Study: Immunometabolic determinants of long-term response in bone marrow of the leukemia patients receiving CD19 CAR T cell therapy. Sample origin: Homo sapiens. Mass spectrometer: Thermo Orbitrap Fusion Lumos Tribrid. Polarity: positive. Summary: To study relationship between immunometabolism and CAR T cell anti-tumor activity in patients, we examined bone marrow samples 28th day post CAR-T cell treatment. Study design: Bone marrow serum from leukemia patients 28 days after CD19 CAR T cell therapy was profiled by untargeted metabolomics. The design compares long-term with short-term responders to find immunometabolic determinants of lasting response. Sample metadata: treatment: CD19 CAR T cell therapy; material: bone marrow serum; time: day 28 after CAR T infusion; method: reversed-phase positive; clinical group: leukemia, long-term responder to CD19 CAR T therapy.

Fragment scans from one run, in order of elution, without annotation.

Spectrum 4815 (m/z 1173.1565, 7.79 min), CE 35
moz:129.1021 y:201; moz:148.0603 y:137; moz:217.0818 y:326; moz:245.0768 y:652; moz:376.1172 y:163; moz:462.2194 y:232; moz:575.3030 y:166; moz:761.4038 y:183; moz:874.4850 y:165; moz:1151.7184 y:109; moz:1151.8639 y:128; moz:1152.0090 y:118; moz:1152.1512 y:173; moz:1173.1576 y:999

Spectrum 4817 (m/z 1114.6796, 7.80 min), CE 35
moz:129.1017 y:195; moz:148.0599 y:247; moz:178.2824 y:567; moz:178.2925 y:999; moz:230.1134 y:162; moz:358.1717 y:178; moz:462.2188 y:260; moz:575.3016 y:240; moz:761.4004 y:278; moz:874.4874 y:281; moz:1096.6680 y:266; moz:1096.7968 y:245; moz:1097.0483 y:155; moz:1114.6735 y:225

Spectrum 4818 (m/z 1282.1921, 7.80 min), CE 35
moz:129.1018 y:170; moz:138.0546 y:156; moz:149.5986 y:303; moz:149.6065 y:461; moz:149.6149 y:540; moz:149.6232 y:398; moz:149.6312 y:239; moz:178.2881 y:202; moz:984.0301 y:185; moz:1035.6335 y:149; moz:1186.4648 y:155; moz:1275.9022 y:175; moz:1280.0526 y:156; moz:1282.1920 y:999

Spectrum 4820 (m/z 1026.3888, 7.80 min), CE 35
moz:120.0805 y:190; moz:129.1019 y:264; moz:148.0602 y:278; moz:178.2847 y:179; moz:217.0818 y:419; moz:245.0767 y:840; moz:376.1171 y:271; moz:462.2197 y:380; moz:575.3036 y:252; moz:761.4050 y:353; moz:874.4879 y:348; moz:1008.0104 y:172; moz:1008.2591 y:165; moz:1026.3904 y:999

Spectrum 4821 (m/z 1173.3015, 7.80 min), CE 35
moz:129.1019 y:256; moz:148.0601 y:149; moz:217.0817 y:397; moz:245.0767 y:834; moz:376.1175 y:218; moz:462.2196 y:281; moz:575.3043 y:209; moz:761.4048 y:247; moz:874.4888 y:201; moz:1151.7227 y:187; moz:1151.8663 y:123; moz:1152.0107 y:169; moz:1152.1515 y:137; moz:1173.3053 y:999

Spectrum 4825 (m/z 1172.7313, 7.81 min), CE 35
moz:129.1018 y:168; moz:148.0601 y:129; moz:217.0816 y:259; moz:245.0766 y:539; moz:376.1171 y:127; moz:462.2198 y:189; moz:575.3039 y:138; moz:761.4052 y:144; moz:874.4881 y:178; moz:1151.7229 y:130; moz:1151.8676 y:121; moz:1152.1543 y:120; moz:1170.3002 y:137; moz:1172.7308 y:999

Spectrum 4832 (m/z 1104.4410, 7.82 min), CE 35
moz:120.0803 y:103; moz:136.0752 y:84; moz:147.0760 y:101; moz:248.1237 y:141; moz:398.2031 y:72; moz:416.2137 y:349; moz:1101.8126 y:76; moz:1101.9376 y:91; moz:1102.0616 y:172; moz:1102.1886 y:159; moz:1102.3131 y:86; moz:1102.4385 y:71; moz:1102.5651 y:80; moz:1104.4393 y:999

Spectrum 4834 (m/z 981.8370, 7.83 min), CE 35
moz:120.0804 y:309; moz:136.0753 y:279; moz:147.0760 y:236; moz:248.1236 y:266; moz:398.2029 y:131; moz:416.2136 y:699; moz:702.3408 y:188; moz:979.4996 y:237; moz:979.6110 y:386; moz:979.7231 y:300; moz:979.8336 y:349; moz:979.9445 y:307; moz:980.0576 y:242; moz:981.8345 y:999

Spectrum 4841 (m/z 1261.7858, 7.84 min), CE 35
moz:120.0803 y:40; moz:129.1017 y:44; moz:140.2127 y:40; moz:140.2286 y:41; moz:147.0759 y:40; moz:248.1236 y:88; moz:270.1444 y:38; moz:398.2030 y:41; moz:416.2137 y:206; moz:417.2164 y:43; moz:1259.2107 y:41; moz:1259.5007 y:76; moz:1259.7833 y:61; moz:1261.7872 y:999

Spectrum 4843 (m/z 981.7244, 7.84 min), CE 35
moz:120.0803 y:330; moz:136.0752 y:301; moz:147.0760 y:268; moz:248.1236 y:258; moz:416.2135 y:786; moz:702.3406 y:195; moz:979.4993 y:378; moz:979.6118 y:455; moz:979.7217 y:426; moz:979.8310 y:379; moz:979.9424 y:366; moz:980.0586 y:232; moz:980.1680 y:195; moz:981.7228 y:999

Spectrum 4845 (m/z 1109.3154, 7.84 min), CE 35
moz:120.0803 y:164; moz:136.0751 y:140; moz:147.0759 y:131; moz:178.2856 y:141; moz:248.1235 y:169; moz:416.2134 y:496; moz:417.2161 y:98; moz:702.3415 y:111; moz:1106.8113 y:194; moz:1106.9403 y:130; moz:1107.0593 y:135; moz:1107.1853 y:175; moz:1107.4343 y:111; moz:1109.3127 y:999

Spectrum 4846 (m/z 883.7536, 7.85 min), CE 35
moz:120.0803 y:810; moz:136.0753 y:437; moz:416.2141 y:584; moz:879.7655 y:653; moz:880.2509 y:438; moz:881.1068 y:528; moz:881.3359 y:584; moz:881.7524 y:463; moz:881.8526 y:671; moz:881.9476 y:999; moz:882.0502 y:582; moz:882.1551 y:995; moz:882.2485 y:448; moz:883.7469 y:439

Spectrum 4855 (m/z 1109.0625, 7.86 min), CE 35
moz:120.0803 y:272; moz:136.0751 y:256; moz:147.0760 y:246; moz:178.2899 y:546; moz:248.1236 y:249; moz:398.2029 y:163; moz:416.2133 y:699; moz:440.2127 y:159; moz:702.3411 y:195; moz:1103.8090 y:176; moz:1107.0605 y:254; moz:1107.1860 y:190; moz:1107.3099 y:422; moz:1109.0601 y:999

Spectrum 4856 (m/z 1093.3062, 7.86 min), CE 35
moz:120.0804 y:168; moz:129.1018 y:80; moz:136.0753 y:134; moz:169.0967 y:86; moz:178.2890 y:152; moz:288.1552 y:362; moz:440.2136 y:69; moz:1090.6754 y:91; moz:1090.8055 y:148; moz:1090.9292 y:99; moz:1091.0537 y:116; moz:1091.3069 y:112; moz:1091.5608 y:68; moz:1093.3059 y:999

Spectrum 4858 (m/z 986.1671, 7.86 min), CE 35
moz:120.0802 y:491; moz:136.0751 y:351; moz:178.2820 y:384; moz:178.2919 y:999; moz:416.2129 y:867; moz:702.3403 y:329; moz:968.1541 y:347; moz:978.3590 y:304; moz:982.7622 y:311; moz:984.0540 y:522; moz:984.2697 y:320; moz:984.4958 y:613; moz:984.6124 y:305; moz:986.1593 y:699

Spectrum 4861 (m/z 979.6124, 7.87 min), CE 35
moz:120.0803 y:410; moz:136.0752 y:313; moz:147.0759 y:335; moz:178.2886 y:330; moz:248.1236 y:392; moz:416.2135 y:978; moz:702.3406 y:278; moz:977.4965 y:299; moz:977.6077 y:394; moz:977.7191 y:583; moz:977.8320 y:655; moz:977.9432 y:516; moz:978.0543 y:348; moz:979.6081 y:999

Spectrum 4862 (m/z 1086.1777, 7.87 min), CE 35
moz:120.0804 y:239; moz:129.1019 y:110; moz:136.0753 y:181; moz:169.0967 y:136; moz:270.1447 y:117; moz:288.1555 y:581; moz:440.2140 y:122; moz:574.2839 y:115; moz:1083.8029 y:208; moz:1083.9296 y:165; moz:1084.0532 y:147; moz:1084.1810 y:213; moz:1084.3057 y:106; moz:1086.1802 y:999

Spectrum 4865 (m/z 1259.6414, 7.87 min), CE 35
moz:120.0803 y:44; moz:129.1018 y:54; moz:136.0753 y:41; moz:139.9425 y:39; moz:139.9583 y:37; moz:147.0759 y:40; moz:178.2885 y:62; moz:248.1236 y:79; moz:270.1443 y:39; moz:398.2029 y:43; moz:416.2138 y:192; moz:417.2166 y:43; moz:440.2136 y:61; moz:1259.6401 y:999

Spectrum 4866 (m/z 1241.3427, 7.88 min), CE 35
moz:120.0804 y:55; moz:129.1019 y:44; moz:136.0754 y:48; moz:137.8942 y:29; moz:137.9100 y:38; moz:137.9257 y:35; moz:137.9416 y:25; moz:141.1019 y:35; moz:169.0968 y:58; moz:270.1447 y:38; moz:288.1555 y:160; moz:440.2141 y:55; moz:1239.0569 y:23; moz:1241.3488 y:999

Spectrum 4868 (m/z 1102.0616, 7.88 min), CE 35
moz:120.0803 y:203; moz:136.0752 y:204; moz:147.0759 y:216; moz:178.2856 y:156; moz:248.1236 y:249; moz:416.2136 y:629; moz:702.3412 y:167; moz:1099.6826 y:182; moz:1099.8093 y:323; moz:1099.9349 y:207; moz:1100.0590 y:232; moz:1100.1852 y:166; moz:1100.3125 y:188; moz:1102.0602 y:999

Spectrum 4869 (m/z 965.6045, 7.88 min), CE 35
moz:120.0804 y:539; moz:136.0753 y:400; moz:270.1446 y:217; moz:288.1553 y:999; moz:574.2831 y:272; moz:963.2685 y:225; moz:963.3800 y:550; moz:963.4911 y:495; moz:963.6046 y:592; moz:963.7173 y:816; moz:963.8292 y:451; moz:963.9365 y:212; moz:965.6051 y:720

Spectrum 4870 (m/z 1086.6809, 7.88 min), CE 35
moz:120.0804 y:454; moz:129.1018 y:201; moz:136.0753 y:336; moz:169.0967 y:240; moz:178.2861 y:220; moz:270.1445 y:209; moz:288.1553 y:999; moz:440.2141 y:253; moz:574.2833 y:176; moz:1083.8026 y:283; moz:1083.9254 y:311; moz:1084.0538 y:524; moz:1084.1815 y:239; moz:1086.6824 y:705

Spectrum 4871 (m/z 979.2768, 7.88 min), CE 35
moz:120.0803 y:489; moz:136.0752 y:433; moz:147.0760 y:369; moz:178.2854 y:523; moz:248.1234 y:456; moz:398.2028 y:210; moz:416.2133 y:999; moz:440.2129 y:236; moz:702.3405 y:313; moz:977.4926 y:275; moz:977.6074 y:599; moz:977.7183 y:768

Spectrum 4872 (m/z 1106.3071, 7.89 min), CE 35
moz:120.0803 y:274; moz:136.0751 y:156; moz:149.6118 y:221; moz:149.6222 y:184; moz:288.1549 y:561; moz:440.2120 y:154; moz:1102.3048 y:181; moz:1103.9327 y:233; moz:1104.0559 y:152; moz:1104.1787 y:160; moz:1104.3053 y:470; moz:1104.4298 y:174; moz:1104.5568 y:173; moz:1106.3057 y:999

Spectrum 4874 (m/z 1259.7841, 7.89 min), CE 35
moz:120.0803 y:56; moz:129.1018 y:60; moz:136.0751 y:50; moz:139.9423 y:42; moz:147.0759 y:55; moz:178.2895 y:118; moz:248.1234 y:100; moz:270.1445 y:48; moz:398.2029 y:52; moz:416.2136 y:258; moz:417.2165 y:49; moz:440.2132 y:70; moz:1257.3508 y:60; moz:1259.7832 y:999

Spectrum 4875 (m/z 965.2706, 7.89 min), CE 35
moz:120.0803 y:485; moz:136.0752 y:426; moz:169.0963 y:203; moz:178.2896 y:662; moz:270.1441 y:275; moz:288.1548 y:999; moz:574.2812 y:241; moz:963.2726 y:241; moz:963.3772 y:677; moz:963.4916 y:433; moz:963.6011 y:539; moz:963.7106 y:427; moz:965.2670 y:324

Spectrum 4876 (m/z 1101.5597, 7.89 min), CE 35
moz:120.0803 y:346; moz:136.0751 y:350; moz:147.0759 y:346; moz:178.2869 y:978; moz:248.1235 y:402; moz:416.2132 y:999; moz:417.2166 y:242; moz:440.2126 y:267; moz:702.3396 y:287; moz:1099.8043 y:559; moz:1099.9348 y:432; moz:1100.0592 y:519

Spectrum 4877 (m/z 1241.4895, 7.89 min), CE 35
moz:120.0803 y:69; moz:129.1017 y:60; moz:136.0751 y:64; moz:141.1017 y:41; moz:169.0966 y:87; moz:178.2822 y:40; moz:178.2921 y:94; moz:270.1439 y:43; moz:288.1548 y:226; moz:289.1581 y:48; moz:440.2130 y:74; moz:1238.9049 y:39; moz:1239.0586 y:78; moz:1241.4883 y:999

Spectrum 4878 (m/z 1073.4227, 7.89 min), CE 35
moz:120.0803 y:244; moz:129.1017 y:105; moz:136.0751 y:175; moz:187.1072 y:932; moz:440.2129 y:124; moz:1050.2830 y:84; moz:1071.1661 y:85; moz:1071.2927 y:142; moz:1071.4185 y:173; moz:1071.5427 y:153; moz:1073.4194 y:999

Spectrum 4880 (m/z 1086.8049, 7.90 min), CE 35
moz:120.0803 y:464; moz:129.1017 y:195; moz:136.0751 y:325; moz:169.0966 y:231; moz:178.2847 y:438; moz:288.1550 y:999; moz:440.2134 y:180; moz:1083.7972 y:277; moz:1083.9250 y:282; moz:1084.0494 y:330; moz:1084.1746 y:280; moz:1084.2997 y:311; moz:1084.5513 y:197; moz:1086.8068 y:383

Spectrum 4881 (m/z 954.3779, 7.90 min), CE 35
moz:120.0804 y:252; moz:136.0754 y:173; moz:178.2828 y:132; moz:178.2929 y:181; moz:187.1076 y:999; moz:921.9736 y:114; moz:952.1544 y:210; moz:952.2677 y:157; moz:952.3785 y:107; moz:952.4897 y:127; moz:952.6030 y:103; moz:954.3791 y:457

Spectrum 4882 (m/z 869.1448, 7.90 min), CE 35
moz:120.0803 y:641; moz:136.0752 y:493; moz:178.2903 y:731; moz:288.1549 y:618; moz:574.2819 y:310; moz:866.9285 y:379; moz:867.0360 y:300; moz:867.1420 y:380; moz:867.2404 y:569; moz:867.3411 y:591; moz:867.4388 y:690; moz:867.5423 y:522; moz:867.6420 y:656; moz:869.1425 y:999

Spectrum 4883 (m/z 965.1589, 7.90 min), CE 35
moz:120.0803 y:447; moz:136.0752 y:354; moz:169.0965 y:235; moz:178.2905 y:999; moz:270.1441 y:176; moz:288.1549 y:886; moz:952.0376 y:221; moz:961.4854 y:222; moz:961.5972 y:201; moz:963.2662 y:212; moz:963.3759 y:425; moz:963.4896 y:312; moz:963.6011 y:382; moz:965.1564 y:245

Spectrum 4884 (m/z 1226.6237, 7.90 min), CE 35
moz:120.0805 y:59; moz:129.1019 y:41; moz:136.0754 y:41; moz:136.2901 y:35; moz:136.3061 y:40; moz:136.3220 y:32; moz:149.6108 y:31; moz:187.1077 y:188; moz:440.2146 y:59; moz:1199.9001 y:38; moz:1200.0468 y:37; moz:1200.3317 y:38; moz:1224.6283 y:41; moz:1226.6287 y:999

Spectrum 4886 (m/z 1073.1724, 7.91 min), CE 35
moz:120.0804 y:212; moz:129.1019 y:97; moz:136.0753 y:173; moz:178.2825 y:171; moz:178.2925 y:329; moz:187.1076 y:999; moz:440.2138 y:133; moz:1037.3954 y:99; moz:1050.2910 y:124; moz:1071.0491 y:94; moz:1071.4209 y:97; moz:1071.5476 y:110; moz:1073.1760 y:368

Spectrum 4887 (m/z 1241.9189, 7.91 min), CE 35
moz:120.0803 y:155; moz:129.1017 y:125; moz:136.0752 y:146; moz:137.9256 y:131; moz:137.9417 y:122; moz:169.0966 y:183; moz:178.2817 y:137; moz:178.2916 y:501; moz:288.1549 y:404; moz:289.1581 y:119; moz:440.2130 y:179; moz:1238.6217 y:159; moz:1238.9136 y:150; moz:1241.9183 y:999

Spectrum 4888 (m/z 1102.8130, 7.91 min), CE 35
moz:120.0803 y:286; moz:136.0752 y:302; moz:147.0760 y:223; moz:178.2857 y:999; moz:178.2952 y:179; moz:248.1237 y:308; moz:416.2130 y:897; moz:417.2167 y:206; moz:440.2124 y:272; moz:1097.8096 y:212; moz:1097.9315 y:278; moz:1099.9296 y:308; moz:1100.0565 y:392; moz:1100.1799 y:190

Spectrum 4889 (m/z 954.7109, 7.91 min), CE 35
moz:120.0805 y:300; moz:136.0753 y:250; moz:178.2835 y:290; moz:178.2935 y:231; moz:187.1077 y:999; moz:440.2148 y:107; moz:950.9858 y:115; moz:952.1561 y:172; moz:952.2662 y:140; moz:952.4907 y:162; moz:954.7141 y:208

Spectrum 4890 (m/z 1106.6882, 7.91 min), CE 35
moz:120.0803 y:340; moz:136.0754 y:308; moz:149.6011 y:518; moz:149.6114 y:880; moz:149.6215 y:787; moz:149.6312 y:424; moz:169.0965 y:268; moz:288.1551 y:700; moz:416.2120 y:344; moz:1103.9279 y:458; moz:1104.0553 y:482; moz:1104.1796 y:435; moz:1104.3026 y:298; moz:1106.6824 y:999

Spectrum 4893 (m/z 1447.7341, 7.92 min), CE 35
moz:120.0803 y:85; moz:129.1017 y:151; moz:136.0753 y:64; moz:141.1018 y:67; moz:160.8575 y:46; moz:169.0965 y:117; moz:173.0915 y:50; moz:178.2846 y:192; moz:178.2944 y:74; moz:270.1437 y:77; moz:288.1549 y:277; moz:422.2022 y:55; moz:440.2128 y:157; moz:1447.7319 y:999

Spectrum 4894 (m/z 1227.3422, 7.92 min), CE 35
moz:120.0803 y:106; moz:129.1017 y:96; moz:136.0751 y:103; moz:136.3217 y:81; moz:178.2851 y:289; moz:178.2948 y:75; moz:187.1072 y:362; moz:440.2116 y:82; moz:1200.0371 y:97; moz:1200.3246 y:97; moz:1215.8192 y:66; moz:1224.4753 y:72; moz:1224.6196 y:104; moz:1227.3386 y:999

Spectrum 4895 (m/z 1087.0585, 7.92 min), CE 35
moz:120.0804 y:340; moz:136.0751 y:315; moz:178.2826 y:610; moz:178.2926 y:999; moz:288.1550 y:760; moz:440.2139 y:188; moz:1001.8934 y:161; moz:1053.9739 y:156; moz:1066.1134 y:215; moz:1084.1749 y:395; moz:1084.2998 y:369; moz:1084.5518 y:136; moz:1087.0531 y:195

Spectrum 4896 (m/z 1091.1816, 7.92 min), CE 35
moz:120.0802 y:382; moz:136.0751 y:278; moz:149.5940 y:244; moz:149.6039 y:442; moz:149.6140 y:617; moz:149.6244 y:416; moz:288.1547 y:654; moz:1076.4493 y:229; moz:1080.0739 y:225; moz:1084.0874 y:359; moz:1087.4703 y:220; moz:1089.1747 y:197; moz:1089.2954 y:242; moz:1091.1786 y:999

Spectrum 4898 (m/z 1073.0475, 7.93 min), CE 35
moz:120.0803 y:198; moz:129.1017 y:144; moz:136.0752 y:193; moz:178.2834 y:451; moz:178.2932 y:470; moz:187.1072 y:999; moz:188.1107 y:110; moz:440.2123 y:194; moz:473.2337 y:130; moz:1071.0393 y:129; moz:1071.2917 y:132; moz:1071.4176 y:152; moz:1073.0436 y:374

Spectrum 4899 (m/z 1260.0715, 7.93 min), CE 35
moz:120.0803 y:98; moz:129.1018 y:86; moz:136.0751 y:82; moz:139.9584 y:87; moz:169.0966 y:80; moz:178.2879 y:334; moz:248.1233 y:168; moz:270.1440 y:91; moz:398.2017 y:84; moz:416.2133 y:385; moz:417.2167 y:92; moz:440.2128 y:130; moz:1257.9202 y:85; moz:1260.0684 y:999

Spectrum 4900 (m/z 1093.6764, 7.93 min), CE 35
moz:120.0805 y:268; moz:129.1021 y:121; moz:136.0755 y:207; moz:178.2846 y:165; moz:187.1077 y:423; moz:288.1552 y:256; moz:1086.1696 y:164; moz:1090.9205 y:132; moz:1091.1714 y:218; moz:1091.3020 y:201; moz:1091.4250 y:174; moz:1091.6749 y:144; moz:1091.9263 y:187; moz:1093.6780 y:999

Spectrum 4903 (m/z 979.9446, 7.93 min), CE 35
moz:120.0803 y:361; moz:136.0752 y:291; moz:147.0759 y:218; moz:248.1235 y:224; moz:416.2129 y:495; moz:702.3400 y:158; moz:977.6080 y:188; moz:977.7182 y:234; moz:977.8273 y:201; moz:977.9440 y:283; moz:978.0528 y:334; moz:978.1639 y:208; moz:978.2747 y:329; moz:979.9425 y:999

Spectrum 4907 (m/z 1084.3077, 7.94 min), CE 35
moz:84.0808 y:900; moz:129.9316 y:800; moz:150.0022 y:785; moz:180.9344 y:999; moz:268.7229 y:746; moz:487.7286 y:782; moz:867.6156 y:892; moz:945.3130 y:905

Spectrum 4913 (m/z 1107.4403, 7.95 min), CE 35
moz:120.0804 y:111; moz:136.0752 y:117; moz:178.2870 y:999; moz:288.1546 y:128; moz:416.2126 y:154; moz:961.1662 y:126; moz:1064.1460 y:120; moz:1075.1206 y:154; moz:1104.7971 y:113; moz:1104.9413 y:167; moz:1105.0530 y:214; moz:1105.1902 y:118; moz:1105.5566 y:121; moz:1107.4343 y:533

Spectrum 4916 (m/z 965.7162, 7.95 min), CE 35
moz:120.0802 y:561; moz:136.0751 y:472; moz:178.2822 y:291; moz:178.2922 y:619; moz:288.1549 y:999; moz:952.2606 y:296; moz:961.8221 y:326; moz:963.3737 y:346; moz:963.4887 y:488; moz:963.6013 y:466; moz:963.8209 y:588; moz:963.9331 y:282; moz:964.0472 y:247; moz:965.7165 y:793

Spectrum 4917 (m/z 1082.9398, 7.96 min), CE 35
moz:120.0803 y:419; moz:129.1017 y:190; moz:136.0751 y:336; moz:147.0759 y:252; moz:178.2870 y:915; moz:248.1237 y:274; moz:416.2135 y:771; moz:1035.5330 y:184; moz:1080.5540 y:259; moz:1080.6852 y:212; moz:1080.8092 y:354; moz:1080.9319 y:261; moz:1081.1826 y:296; moz:1082.9325 y:999

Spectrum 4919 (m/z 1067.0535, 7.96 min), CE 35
moz:120.0803 y:441; moz:136.0753 y:345; moz:169.0966 y:206; moz:178.2898 y:388; moz:288.1552 y:952; moz:440.2133 y:213; moz:1052.0457 y:211; moz:1064.4314 y:211; moz:1064.5522 y:372; moz:1064.6805 y:387; moz:1064.8077 y:308; moz:1064.9296 y:352; moz:1065.0580 y:347; moz:1067.0555 y:999

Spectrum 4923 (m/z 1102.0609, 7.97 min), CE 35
moz:120.0803 y:311; moz:136.0752 y:265; moz:147.0759 y:311; moz:178.2823 y:431; moz:178.2924 y:816; moz:248.1232 y:319; moz:416.2130 y:887; moz:1065.4128 y:274; moz:1099.6766 y:370; moz:1099.8086 y:445; moz:1099.9307 y:362; moz:1100.0555 y:269; moz:1100.3105 y:367; moz:1102.0558 y:999

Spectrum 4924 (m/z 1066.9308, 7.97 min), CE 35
moz:120.0803 y:316; moz:129.1017 y:146; moz:136.0752 y:264; moz:270.1443 y:151; moz:288.1550 y:754; moz:440.2137 y:152; moz:1052.0446 y:160; moz:1052.2971 y:156; moz:1064.5507 y:334; moz:1064.6779 y:446; moz:1064.8027 y:299; moz:1064.9281 y:329; moz:1065.0549 y:256; moz:1066.9258 y:999

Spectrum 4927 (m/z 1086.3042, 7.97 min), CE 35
moz:120.0803 y:248; moz:136.0752 y:193; moz:169.0965 y:165; moz:178.2818 y:154; moz:178.2917 y:455; moz:288.1550 y:637; moz:440.2133 y:167; moz:1071.1702 y:153; moz:1080.3395 y:128; moz:1083.7993 y:239; moz:1083.9235 y:192; moz:1084.0505 y:243; moz:1084.1780 y:249; moz:1086.3018 y:999

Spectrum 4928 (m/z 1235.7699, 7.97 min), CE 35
moz:136.0753 y:50; moz:169.0966 y:49; moz:288.1551 y:120; moz:440.2130 y:54; moz:1223.6294 y:67; moz:1223.7679 y:328; moz:1223.9131 y:830; moz:1224.0571 y:953; moz:1224.2012 y:999; moz:1224.3440 y:760; moz:1224.4872 y:745; moz:1224.6307 y:438; moz:1224.7738 y:288; moz:1224.9178 y:168

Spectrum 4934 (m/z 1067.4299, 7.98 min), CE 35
moz:120.0802 y:379; moz:136.0751 y:335; moz:169.0965 y:221; moz:178.2918 y:288; moz:288.1549 y:999; moz:440.2126 y:189; moz:574.2819 y:184; moz:1016.5024 y:212; moz:1064.5486 y:220; moz:1064.6707 y:202; moz:1064.8020 y:208; moz:1064.9283 y:490; moz:1065.0551 y:236; moz:1067.4274 y:538

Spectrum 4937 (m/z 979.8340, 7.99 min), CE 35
moz:120.0803 y:283; moz:136.0753 y:211; moz:147.0758 y:188; moz:149.5992 y:222; moz:149.6092 y:349; moz:149.6197 y:314; moz:248.1238 y:190; moz:416.2134 y:588; moz:977.4946 y:230; moz:977.6040 y:209; moz:977.9394 y:311; moz:978.0517 y:262; moz:978.2706 y:202; moz:979.8301 y:999

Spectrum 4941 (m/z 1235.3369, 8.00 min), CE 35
moz:120.0803 y:59; moz:129.1017 y:44; moz:136.0753 y:57; moz:169.0966 y:45; moz:288.1551 y:113; moz:440.2123 y:52; moz:1223.6268 y:183; moz:1223.7692 y:390; moz:1223.9143 y:700; moz:1224.0568 y:829; moz:1224.2012 y:999; moz:1224.3447 y:694; moz:1224.4888 y:381; moz:1224.6302 y:158

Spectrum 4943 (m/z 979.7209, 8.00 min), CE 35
moz:120.0803 y:332; moz:136.0753 y:262; moz:147.0760 y:244; moz:248.1236 y:230; moz:416.2134 y:577; moz:702.3408 y:165; moz:977.4965 y:237; moz:977.6103 y:279; moz:977.7172 y:239; moz:977.8295 y:463; moz:977.9422 y:369; moz:978.0532 y:320; moz:978.1619 y:196; moz:979.7184 y:999
